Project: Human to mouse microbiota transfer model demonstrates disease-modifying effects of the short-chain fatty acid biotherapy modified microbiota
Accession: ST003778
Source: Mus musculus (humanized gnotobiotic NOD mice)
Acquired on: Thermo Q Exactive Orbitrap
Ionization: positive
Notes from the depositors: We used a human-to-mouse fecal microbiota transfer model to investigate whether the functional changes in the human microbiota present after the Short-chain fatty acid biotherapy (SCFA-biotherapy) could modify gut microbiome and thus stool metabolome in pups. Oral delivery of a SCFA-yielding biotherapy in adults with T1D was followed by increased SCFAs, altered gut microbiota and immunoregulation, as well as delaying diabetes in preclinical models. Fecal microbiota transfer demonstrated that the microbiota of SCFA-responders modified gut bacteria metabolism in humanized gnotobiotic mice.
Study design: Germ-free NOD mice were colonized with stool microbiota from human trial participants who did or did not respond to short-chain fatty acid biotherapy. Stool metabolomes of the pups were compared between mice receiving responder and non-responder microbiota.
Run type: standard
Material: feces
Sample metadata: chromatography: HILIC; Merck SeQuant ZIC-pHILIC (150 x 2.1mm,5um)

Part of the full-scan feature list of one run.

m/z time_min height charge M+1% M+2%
212.062 15.78 2.4e5 - - -
88.076 15.78 2.1e5 - - -
476.330 15.78 1.9e5 - - -
212.135 15.78 1.8e5 - - -
193.095 15.78 1.7e5 - - -
324.066 15.78 1.6e5 - - -
340.316 15.78 1.5e5 - - -
164.067 15.78 9.5e4 - - -
340.693 15.78 9.1e4 - - -
142.123 15.80 1.1e5 - - -
240.132 15.80 1.0e5 - - -
127.087 15.80 9.8e4 - - -
494.979 15.81 1.8e5 - - -
302.566 15.83 2.0e5 - - -
155.118 15.83 1.5e5 - - -
117.066 15.83 1.3e5 - - -
103.034 15.83 9.2e4 - - -
373.048 15.85 4.3e5 - - -
352.161 15.85 2.9e5 - - -
395.030 15.85 2.7e5 - - -
85.026 15.85 1.6e5 - - -
556.146 15.85 1.3e5 - - -
154.087 15.85 1.1e5 - - -
116.144 15.85 1.1e5 - - -
285.241 15.86 5.1e5 - - -
616.171 15.86 3.0e5 - - -
212.129 15.86 2.9e5 - - -
209.069 15.86 2.1e5 - - -
311.077 15.86 1.8e5 - - -
452.357 15.86 1.4e5 - - -
256.060 15.86 1.0e5 - - -
351.066 15.88 6.0e5 - - -
324.089 15.88 3.4e5 - - -
125.021 15.88 3.3e5 - - -
212.112 15.88 2.9e5 - - -
144.066 15.88 2.1e5 - - -
144.139 15.88 1.7e5 - - -
324.203 15.88 9.3e4 - - -
326.050 15.89 5.0e5 1 28 -
252.048 15.89 3.5e5 - - -
120.066 15.89 3.4e5 - - -
389.015 15.89 1.3e5 - - -
395.168 15.89 1.2e5 - - -
338.145 15.89 1.1e5 - - -
240.143 15.89 9.4e4 - - -
367.039 15.89 9.2e4 - - -
324.057 15.91 2.5e5 - - -
212.058 15.91 2.4e5 - - -
410.166 15.91 1.8e5 - - -
324.181 15.91 1.7e5 - - -
158.081 15.91 1.2e5 - - -
215.176 15.91 9.9e4 - - -
199.170 15.91 9.7e4 - - -
373.259 15.91 9.3e4 - - -
270.083 15.92 2.4e5 - - -
429.006 15.92 1.5e5 - - -
147.169 15.92 1.5e5 - - -
212.177 15.92 1.1e5 - - -
118.050 15.92 9.4e4 - - -
124.040 15.92 9.4e4 - - -
413.791 15.94 1.5e5 - - -
332.057 15.96 1.7e5 - - -
228.123 15.96 1.3e5 - - -
362.241 15.96 1.1e5 - - -
196.980 15.97 1.5e5 - - -
129.066 15.97 9.9e4 - - -
212.062 15.99 3.1e5 - - -
212.135 15.99 2.2e5 - - -
212.123 15.99 1.6e5 - - -
340.316 15.99 1.5e5 - - -
291.093 15.99 1.0e5 - - -
340.191 16.00 2.5e5 - - -
177.103 16.00 1.1e5 - - -
453.278 16.02 1.4e5 - - -
464.883 16.04 1.1e5 - - -
106.050 16.04 9.9e4 - - -
284.222 16.05 9.2e4 - - -
88.076 16.07 1.7e5 - - -
277.731 16.07 1.0e5 - - -
89.071 16.08 4.7e5 - - -
152.119 16.10 2.4e5 - - -
212.056 16.10 1.1e5 - - -
265.886 16.10 1.1e5 - - -
548.866 16.13 9.6e4 - - -
710.818 16.15 9.2e4 - - -
340.831 16.18 9.9e4 - - -
212.068 16.20 1.6e5 - - -
360.150 16.23 3.7e5 - - -
212.057 16.23 2.9e5 - - -
340.180 16.23 2.5e5 - - -
212.130 16.23 2.5e5 - - -
340.329 16.23 2.4e5 - - -
122.547 16.23 1.3e5 - - -
227.214 16.23 9.4e4 - - -
212.176 16.23 9.4e4 - - -
365.106 16.28 8.1e5 - - -
340.315 16.28 1.1e5 - - -
325.113 16.28 1.1e5 - - -
116.107 16.29 1.2e5 - - -
381.079 16.31 2.5e5 - - -
